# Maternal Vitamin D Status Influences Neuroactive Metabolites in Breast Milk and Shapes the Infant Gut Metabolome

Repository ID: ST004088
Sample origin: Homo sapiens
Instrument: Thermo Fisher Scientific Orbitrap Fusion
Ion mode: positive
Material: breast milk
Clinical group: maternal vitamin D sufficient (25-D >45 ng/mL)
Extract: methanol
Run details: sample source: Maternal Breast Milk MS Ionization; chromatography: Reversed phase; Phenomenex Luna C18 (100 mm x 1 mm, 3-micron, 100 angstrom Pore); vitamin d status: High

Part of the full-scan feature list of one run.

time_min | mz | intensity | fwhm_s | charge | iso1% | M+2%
36.49 | 192.9222 | 1.9e4 | 11 | - | - | -
36.50 | 461.2110 | 1.6e4 | 21 | - | - | -
36.50 | 158.9569 | 1.3e4 | 4 | - | - | -
36.51 | 371.2889 | 3.1e4 | 3 | - | - | -
36.52 | 201.9757 | 6.1e4 | 14 | - | - | -
36.53 | 371.2851 | 3.1e4 | 4 | - | - | -
36.53 | 371.3485 | 3.0e4 | 4 | - | - | -
36.54 | 138.9906 | 1.4e4 | 6 | - | - | -
36.55 | 217.1069 | 1.4e4 | 6 | - | - | -
36.56 | 371.2629 | 3.8e4 | 4 | - | - | -
36.57 | 158.9649 | 1.4e4 | 8 | - | - | -
36.58 | 295.8519 | 1.6e4 | 49 | - | - | -
36.59 | 371.3546 | 2.0e4 | 7 | - | - | -
36.60 | 371.2283 | 2.4e4 | 15 | - | - | -
36.61 | 371.3627 | 3.1e4 | 2 | - | - | -
36.62 | 201.9757 | 7.2e4 | 3 | - | - | -
36.62 | 371.3976 | 2.0e4 | 3 | - | - | -
36.62 | 138.9909 | 1.4e4 | 6 | - | - | -
36.62 | 242.9824 | 1.4e4 | 76 | - | - | -
36.63 | 371.3805 | 1.4e4 | 10 | - | - | -
36.63 | 176.9539 | 1.3e4 | 26 | - | - | -
36.64 | 294.8627 | 5.3e4 | 75 | - | - | -
36.64 | 186.9508 | 1.5e4 | 3 | - | - | -
36.64 | 434.3007 | 1.3e4 | 45 | - | - | -
36.64 | 174.9534 | 1.1e5 | 66 | - | - | -
36.64 | 372.3323 | 2.8e4 | 12 | - | - | -
36.64 | 176.9521 | 1.8e4 | 26 | - | - | -
36.64 | 158.9651 | 1.6e4 | 13 | - | - | -
36.64 | 186.9611 | 1.6e4 | 13 | - | - | -
36.64 | 217.1070 | 1.6e4 | 6 | - | - | -
36.66 | 293.8549 | 4.6e4 | 66 | - | - | -
36.68 | 286.8309 | 2.9e4 | 17 | - | - | -
36.68 | 427.3608 | 2.2e4 | 58 | - | - | -
36.69 | 284.8339 | 4.1e4 | 16 | - | - | -
36.69 | 170.9610 | 2.3e4 | 47 | - | - | -
36.70 | 371.2813 | 2.1e4 | 5 | - | - | -
36.70 | 335.7981 | 1.9e4 | 6 | - | - | -
36.71 | 371.3642 | 3.6e4 | 12 | - | - | -
36.71 | 312.8288 | 1.7e4 | 15 | - | - | -
36.71 | 131.9298 | 5.1e4 | 26 | - | - | -
